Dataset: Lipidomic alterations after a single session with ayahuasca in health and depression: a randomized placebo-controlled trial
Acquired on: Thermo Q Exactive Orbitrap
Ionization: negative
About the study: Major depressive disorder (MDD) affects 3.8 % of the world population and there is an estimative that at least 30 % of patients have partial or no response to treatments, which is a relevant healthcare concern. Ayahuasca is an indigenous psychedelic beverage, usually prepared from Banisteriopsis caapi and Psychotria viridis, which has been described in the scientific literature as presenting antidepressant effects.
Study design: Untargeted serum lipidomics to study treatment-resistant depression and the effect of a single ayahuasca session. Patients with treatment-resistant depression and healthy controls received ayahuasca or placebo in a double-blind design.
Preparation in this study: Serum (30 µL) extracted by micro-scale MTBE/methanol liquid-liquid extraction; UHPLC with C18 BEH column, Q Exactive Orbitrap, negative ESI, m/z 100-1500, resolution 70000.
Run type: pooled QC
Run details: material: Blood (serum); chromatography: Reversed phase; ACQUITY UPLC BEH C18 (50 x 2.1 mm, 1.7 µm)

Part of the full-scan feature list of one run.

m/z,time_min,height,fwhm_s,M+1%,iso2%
419.2288,3.55,7.0e4,3,-,-
416.9742,3.55,6.6e4,12,-,-
214.9684,3.55,6.5e4,9,-,-
385.9704,3.57,1.9e5,88,-,-
444.8636,3.58,9.2e4,96,-,-
227.0924,3.58,7.4e4,7,-,-
190.8945,3.59,1.5e5,83,-,-
146.9720,3.59,1.1e5,12,-,-
367.8856,3.59,7.7e4,49,-,-
201.0160,3.60,1.2e5,16,-,-
234.9287,3.61,1.1e5,7,-,-
258.9163,3.61,7.1e4,7,-,-
231.0872,3.61,6.9e4,11,-,-
167.0713,3.63,7.5e4,5,-,-
142.9097,3.63,7.1e4,9,-,-
305.2486,3.64,2.9e5,7,28,-
125.9002,3.64,1.6e5,21,-,-
136.8630,3.64,7.9e4,27,-,-
212.9285,3.64,7.5e4,10,-,-
113.0609,3.65,7.4e4,42,-,-
303.1816,3.65,6.4e4,8,-,-
314.8735,3.66,6.6e4,12,-,-
286.9509,3.69,9.0e4,90,-,-
140.9721,3.70,1.2e5,17,-,-
568.9484,3.70,7.0e4,4,-,-
279.0390,3.70,6.7e4,8,-,-
141.0117,3.71,2.6e5,37,-,-
274.8795,3.71,9.8e4,20,-,-
145.0870,3.72,8.4e4,38,-,-
259.1188,3.72,7.7e4,6,-,-
225.1134,3.74,6.5e4,12,-,-
543.2974,3.76,1.5e5,4,-,-
315.9272,3.77,4.1e5,163,-,-
307.9931,3.77,2.5e5,220,-,-
146.9716,3.77,1.1e5,4,-,-
457.9980,3.77,8.8e4,14,-,-
491.2455,3.77,7.5e4,9,-,-
401.2178,3.77,6.9e4,14,-,-
216.9154,3.79,1.0e5,9,-,-
448.8462,3.79,9.7e4,15,-,-
426.8528,3.79,6.4e4,18,-,-
217.0887,3.80,1.4e5,36,-,-
125.9001,3.80,1.1e5,6,-,-
375.1660,3.80,6.4e4,9,-,-
336.8937,3.81,1.4e5,64,-,-
412.8737,3.81,1.1e5,23,-,-
123.0564,3.81,8.2e4,30,-,-
141.0113,3.82,2.2e5,10,-,-
237.9504,3.82,1.2e5,24,-,-
167.0713,3.82,6.9e4,15,-,-
211.9313,3.84,1.0e5,66,-,-
127.9965,3.84,9.1e4,15,-,-
319.0336,3.84,7.0e4,4,-,-
314.8733,3.85,7.3e4,26,-,-
534.8202,3.85,7.1e4,21,-,-
256.9580,3.85,6.8e4,20,-,-
396.1458,3.85,6.4e4,13,-,-
352.9486,3.86,8.9e4,103,-,-
225.1134,3.86,8.2e4,8,-,-
270.8985,3.87,1.2e5,86,-,-
146.9718,3.87,1.1e5,11,-,-
396.8763,3.87,8.4e4,8,-,-
251.1482,3.87,7.5e4,31,-,-
136.0166,3.87,6.4e4,10,-,-
188.8976,3.88,2.0e5,207,-,-
147.0135,3.88,6.7e4,28,-,-
389.1816,3.88,6.5e4,26,-,-
278.0006,3.90,2.9e5,205,-,-
141.0115,3.90,2.5e5,11,-,-
467.3121,3.90,2.1e5,4,-,-
257.1032,3.90,8.7e4,7,-,-
478.9338,3.90,6.7e4,6,-,-
452.8734,3.91,8.8e4,15,-,-
221.8002,3.91,7.1e4,37,-,-
197.0204,3.91,6.9e4,4,-,-
172.1061,3.91,6.6e4,5,-,-
146.9709,3.92,1.1e5,10,-,-
435.8609,3.92,8.7e4,38,-,-
194.9399,3.92,6.5e4,10,-,-
397.2444,3.93,1.1e5,5,-,-
235.9208,3.93,6.9e4,16,-,-
509.8117,3.93,6.7e4,7,-,-
413.2220,3.95,2.9e5,7,34,-
495.2249,3.95,1.1e5,5,-,-
419.2391,3.95,1.0e5,4,-,-
294.9426,3.96,8.5e4,5,-,-
253.1444,3.96,7.8e4,21,-,-
414.8727,3.97,8.5e4,51,-,-
268.9014,3.99,2.7e5,163,-,-
141.0115,3.99,2.4e5,16,-,-
114.9362,3.99,6.7e4,15,-,-
125.9002,4.01,1.1e5,21,-,-
375.1657,4.01,7.4e4,10,-,-
141.0623,4.03,1.1e5,7,-,-
364.9281,4.03,1.0e5,112,-,-
468.8367,4.04,7.3e4,11,-,-
521.2377,4.06,6.9e4,10,-,-
216.9888,4.07,1.3e5,14,-,-
236.9531,4.08,1.4e5,15,-,-
295.9202,4.09,2.2e5,142,-,-
225.1135,4.09,6.6e4,5,-,-
216.9888,4.10,1.1e5,10,-,-
122.0329,4.10,9.4e4,271,-,-
271.2281,4.10,7.7e4,43,-,-
146.9716,4.12,1.3e5,18,-,-
494.8281,4.12,7.6e4,41,-,-
149.0607,4.12,6.8e4,49,-,-
127.0764,4.13,6.9e4,34,-,-
319.0337,4.13,6.5e4,12,-,-
396.1462,4.13,6.5e4,7,-,-
129.0194,4.14,8.2e4,49,-,-
256.9580,4.14,7.8e4,29,-,-
167.0713,4.15,6.8e4,15,-,-
299.1864,4.15,6.7e4,10,-,-
154.0146,4.17,8.1e4,83,-,-
332.8839,4.18,1.0e5,71,-,-
223.7982,4.18,9.4e4,38,-,-
136.8631,4.18,8.2e4,30,-,-
156.9515,4.18,7.0e4,32,-,-
113.0608,4.19,7.1e4,11,-,-
141.0115,4.20,2.5e5,12,-,-
125.8998,4.20,1.0e5,13,-,-
358.9511,4.20,6.9e4,10,-,-
183.0047,4.22,8.3e4,16,-,-
298.2467,4.22,7.3e4,18,-,-
123.0564,4.22,6.8e4,14,-,-
225.1134,4.22,6.6e4,11,-,-
330.9560,4.23,1.3e5,52,-,-
142.0121,4.24,1.0e5,45,-,-
470.8280,4.24,7.6e4,18,-,-
410.1621,4.24,7.3e4,7,-,-
141.0260,4.24,6.6e4,19,-,-
141.0116,4.28,2.4e5,15,-,-
146.9721,4.29,1.2e5,18,-,-
140.9129,4.29,1.1e5,66,-,-
403.1969,4.29,6.7e4,7,-,-
258.9163,4.30,6.5e4,4,-,-
328.9589,4.31,2.8e5,368,-,-
165.0408,4.31,1.1e5,63,-,-
548.2568,4.31,7.2e4,10,-,-
340.2031,4.33,1.3e5,94,-,-
517.0035,4.33,6.6e4,4,-,-
376.8913,4.34,1.0e5,14,-,-
140.9734,4.34,9.9e4,6,-,-
358.9517,4.34,7.2e4,3,-,-
141.0626,4.35,1.1e5,15,-,-
217.0900,4.35,9.5e4,16,-,-
145.0869,4.35,7.7e4,32,-,-
359.2078,4.35,6.9e4,7,-,-
125.9002,4.36,1.4e5,9,-,-
471.2812,4.36,9.7e4,9,-,-
189.0074,4.36,6.9e4,10,-,-
331.2642,4.38,1.6e5,6,-,-
136.0166,4.38,7.1e4,46,-,-
293.9455,4.38,6.9e4,55,-,-
343.0371,4.38,6.8e4,8,-,-
439.2376,4.39,3.1e5,6,-,-
343.1761,4.39,8.0e4,9,-,-
375.1661,4.39,8.0e4,101,-,-
246.9942,4.39,7.8e4,38,-,-
240.9455,4.39,6.5e4,7,-,-
245.1030,4.39,6.5e4,15,-,-
146.9596,4.40,1.1e5,6,-,-
472.9169,4.40,8.4e4,47,-,-
423.2602,4.40,7.4e4,7,-,-
449.2761,4.40,7.2e4,5,-,-
221.8002,4.40,6.6e4,11,-,-
452.2779,4.41,1.5e5,5,-,-
445.2552,4.41,1.1e5,6,-,-
419.2835,4.41,9.1e4,6,-,-
455.2139,4.41,7.1e4,5,-,-
615.3238,4.41,6.9e4,6,-,-
349.2362,4.41,6.7e4,4,-,-
172.1061,4.43,9.5e4,10,-,-
319.0336,4.43,6.7e4,8,-,-
474.8537,4.44,1.2e5,85,-,-
227.1291,4.44,1.0e5,24,-,-
415.2337,4.44,8.0e4,44,-,-
412.8738,4.44,7.7e4,43,-,-
390.2945,4.44,7.1e4,16,-,-
213.0771,4.44,6.9e4,11,-,-
355.0106,4.45,9.3e4,59,-,-
229.1079,4.45,6.4e4,32,-,-
188.0353,4.46,1.3e5,60,-,-
371.1707,4.46,6.6e4,13,-,-
141.0612,4.47,1.3e5,14,-,-
259.1188,4.47,7.7e4,18,-,-
215.1652,4.47,6.8e4,14,-,-
216.9889,4.49,1.2e5,21,-,-
283.1914,4.49,7.5e4,12,-,-
301.1656,4.49,7.2e4,21,-,-
230.0280,4.49,7.0e4,27,-,-
141.0261,4.51,7.5e4,8,-,-
169.0170,4.51,7.1e4,83,-,-
224.0232,4.52,1.0e5,73,-,-
343.1761,4.52,7.8e4,6,-,-
225.1495,4.52,6.5e4,18,-,-
175.0975,4.55,8.3e4,18,-,-
389.1818,4.55,6.9e4,5,-,-
544.2865,4.56,7.0e4,21,-,-
142.9098,4.59,7.6e4,18,-,-
213.0155,4.59,7.4e4,8,-,-
314.8733,4.59,7.1e4,10,-,-
231.9434,4.59,6.8e4,6,-,-
146.9598,4.61,1.3e5,13,-,-
316.9248,4.61,9.4e4,33,-,-
256.9580,4.61,8.4e4,3,-,-
225.1133,4.61,7.9e4,18,-,-
172.1060,4.61,6.7e4,25,-,-
255.1238,4.62,7.7e4,24,-,-
125.8999,4.63,1.0e5,10,-,-
478.2939,4.63,9.1e4,8,-,-
129.0194,4.63,8.0e4,17,-,-
286.9509,4.63,7.1e4,20,-,-
227.0925,4.63,7.0e4,16,-,-
547.3113,4.63,6.8e4,16,-,-
341.1961,4.65,6.9e4,17,-,-
173.0455,4.66,6.5e4,32,-,-
146.9718,4.67,1.3e5,26,-,-
189.0074,4.67,7.3e4,10,-,-
654.8083,4.67,6.4e4,15,-,-
375.2750,4.68,7.8e4,5,-,-
431.2284,4.68,7.2e4,54,-,-
188.9717,4.68,6.4e4,16,-,-
327.2540,4.70,8.1e4,44,-,-
564.3439,4.71,1.1e5,4,-,-
471.2808,4.71,8.4e4,16,-,-
197.0204,4.71,6.5e4,15,-,-
396.8761,4.71,6.4e4,7,-,-
125.9000,4.72,8.3e4,6,-,-
227.1290,4.73,9.6e4,16,-,-
147.9701,4.73,7.1e4,5,-,-
217.0856,4.73,6.9e4,5,-,-
624.2365,4.73,6.7e4,10,-,-
378.9848,4.73,6.6e4,16,-,-
496.3129,4.76,6.5e4,6,-,-
209.0043,4.77,8.6e4,47,-,-
146.9185,4.77,6.6e4,52,-,-
345.1554,4.78,8.1e4,89,-,-
361.1869,4.78,7.5e4,19,-,-
116.0798,4.79,6.5e4,20,-,-
229.1079,4.79,6.4e4,14,-,-
307.2642,4.81,2.3e5,7,-,-
153.0920,4.81,6.4e4,5,-,-
526.3146,4.82,8.0e4,9,-,-
315.1809,4.82,6.8e4,16,-,-
146.9721,4.83,1.2e5,17,-,-
139.0231,4.83,8.0e4,100,-,-
211.9313,4.83,6.9e4,5,-,-
371.1705,4.84,6.5e4,31,-,-
140.9735,4.86,1.1e5,16,-,-
280.2364,4.86,1.1e5,35,-,-
225.1133,4.86,8.1e4,26,-,-
483.2633,4.86,7.1e4,10,-,-
391.3156,4.86,6.8e4,12,-,-
141.0112,4.88,2.8e5,38,-,-
146.9598,4.88,1.3e5,7,-,-
217.1082,4.88,8.8e4,17,-,-
313.1653,4.88,8.8e4,174,-,-
194.9280,4.88,7.8e4,24,-,-
249.1497,4.88,7.3e4,29,-,-
291.0077,4.88,7.0e4,10,-,-
494.3412,4.88,6.9e4,6,-,-
371.2074,4.88,6.4e4,10,-,-
127.9965,4.89,7.0e4,66,-,-
213.1135,4.89,6.7e4,7,-,-
357.9744,4.89,6.6e4,5,-,-
453.2889,4.89,6.5e4,13,-,-
127.0765,4.91,7.8e4,35,-,-
332.8840,4.91,6.4e4,7,-,-
626.3462,4.92,1.0e5,8,-,-
376.8914,4.92,8.6e4,16,-,-
259.1552,4.92,7.8e4,91,-,-
457.9985,4.92,6.8e4,7,-,-
331.1762,4.93,7.3e4,24,-,-
452.0725,4.93,7.0e4,8,-,-
451.8750,4.93,7.0e4,5,-,-
141.0615,4.94,1.3e5,24,-,-
424.8563,4.94,7.9e4,32,-,-
257.1031,4.95,9.8e4,50,-,-
215.1652,4.95,8.0e4,37,-,-
225.1495,4.95,8.0e4,20,-,-
131.0614,4.95,7.8e4,62,-,-
301.1656,4.95,7.1e4,6,-,-
297.2798,4.95,6.6e4,24,-,-
271.2281,4.97,9.4e4,77,-,-
216.9156,4.98,7.9e4,5,-,-
241.1808,4.99,1.0e5,123,-,-
113.0245,4.99,8.0e4,12,-,-
389.1817,4.99,7.6e4,11,-,-
369.3012,4.99,7.4e4,19,-,-
248.0799,5.00,1.2e5,46,-,-
407.2650,5.00,8.9e4,27,-,-
145.0870,5.00,8.7e4,54,-,-
219.9991,5.00,8.4e4,79,-,-
141.0117,5.01,2.7e5,37,-,-
197.9631,5.01,1.6e5,55,-,-
614.9841,5.01,1.2e5,14,-,-
141.0628,5.01,1.1e5,4,-,-
116.0799,5.01,6.7e4,21,-,-
140.9716,5.03,1.2e5,26,-,-
282.9481,5.03,6.9e4,7,-,-
146.9597,5.04,1.2e5,8,-,-
550.8396,5.04,8.3e4,26,-,-
396.1461,5.04,6.9e4,6,-,-
175.0975,5.05,8.1e4,26,-,-
165.0408,5.05,8.1e4,50,-,-
285.2074,5.05,7.3e4,16,-,-
289.1293,5.05,6.9e4,10,-,-
146.9722,5.06,1.3e5,7,-,-
552.3306,5.08,1.6e5,9,-,-
259.1188,5.08,8.1e4,33,-,-
197.1183,5.08,7.4e4,5,-,-
255.1237,5.08,7.2e4,16,-,-
418.9129,5.08,7.1e4,13,-,-
299.1498,5.09,1.2e5,21,-,-
123.0564,5.09,8.1e4,59,-,-
230.0281,5.10,7.8e4,37,-,-
147.0135,5.10,6.5e4,41,-,-
378.9850,5.11,8.4e4,26,-,-
332.8839,5.11,6.4e4,12,-,-
597.2177,5.11,6.3e4,24,-,-
146.9598,5.13,1.2e5,18,-,-
125.9001,5.13,9.3e4,24,-,-
189.9795,5.13,6.6e4,16,-,-
141.0114,5.14,2.8e5,16,-,-
578.3462,5.14,1.8e5,8,-,-
229.1079,5.14,7.5e4,24,-,-
188.9718,5.15,6.6e4,7,-,-
602.3465,5.16,3.7e5,8,36,-
157.9941,5.16,7.7e4,103,-,-
227.0925,5.16,7.0e4,28,-,-
467.2862,5.18,2.0e5,83,-,-
275.0263,5.18,8.4e4,51,-,-
249.1497,5.18,7.4e4,16,-,-
375.2752,5.19,9.2e4,7,-,-
216.9158,5.20,9.9e4,13,-,-
253.1445,5.20,6.8e4,7,-,-
365.2464,5.21,2.8e5,6,-,-
176.9810,5.21,1.0e5,18,-,-
624.2359,5.21,8.6e4,32,-,-
457.9982,5.21,6.7e4,7,-,-
367.2435,5.23,1.0e5,4,-,-
175.0975,5.23,9.5e4,33,-,-
403.1969,5.23,6.7e4,13,-,-
125.9000,5.24,1.1e5,12,-,-
327.2539,5.24,6.4e4,11,-,-
146.9717,5.25,1.2e5,6,-,-
217.0899,5.26,1.2e5,16,-,-
295.2641,5.26,7.7e4,10,-,-
211.9313,5.26,6.5e4,7,-,-
375.2934,5.27,8.0e4,37,-,-
376.8916,5.27,7.3e4,6,-,-
140.9726,5.29,1.3e5,17,-,-
418.9130,5.29,9.1e4,10,-,-
301.0776,5.29,8.6e4,55,-,-
141.0628,5.30,1.1e5,3,-,-
227.0923,5.31,6.8e4,4,-,-
406.9361,5.31,6.6e4,8,-,-
127.0764,5.33,7.1e4,25,-,-
147.9702,5.33,6.7e4,7,-,-
538.9986,5.34,1.8e5,19,-,-
369.3010,5.34,1.1e5,48,-,-
142.0121,5.34,7.6e4,7,-,-
286.9509,5.34,7.2e4,22,-,-
377.1815,5.34,6.4e4,7,-,-
227.1290,5.35,9.1e4,49,-,-
407.2651,5.35,8.6e4,13,-,-
111.0200,5.35,8.3e4,95,-,-
125.9000,5.39,1.4e5,8,-,-
213.0156,5.39,7.4e4,11,-,-
251.1483,5.40,7.9e4,71,-,-
187.1339,5.41,1.3e5,8,-,-
271.1189,5.41,1.2e5,25,-,-
452.0723,5.41,7.3e4,12,-,-
289.1295,5.41,7.2e4,5,-,-
149.0094,5.41,6.5e4,33,-,-
132.8679,5.42,3.2e5,17,-,-
280.9740,5.42,2.9e5,29,-,-
392.2655,5.42,1.9e5,7,-,-
435.8612,5.42,9.0e4,24,-,-
116.9285,5.42,7.7e4,7,-,-
157.9942,5.42,7.2e4,16,-,-
491.2443,5.43,3.6e5,8,31,-
390.3141,5.43,2.7e5,3,-,-
326.1876,5.43,2.6e5,17,-,-
389.4976,5.43,1.7e5,5,-,-
389.0904,5.43,1.6e5,6,-,-
445.2576,5.43,1.4e5,4,-,-
496.3132,5.43,1.4e5,10,-,-
318.0369,5.43,1.2e5,21,-,-
389.0776,5.43,1.1e5,10,-,-
357.1920,5.43,1.0e5,8,-,-
531.2838,5.43,9.5e4,8,-,-
510.3286,5.43,9.4e4,7,-,-
287.0444,5.43,9.2e4,9,-,-
412.9505,5.43,9.2e4,53,-,-
171.0663,5.43,9.0e4,28,-,-
425.0535,5.43,8.8e4,6,-,-
183.0331,5.43,8.8e4,26,-,-
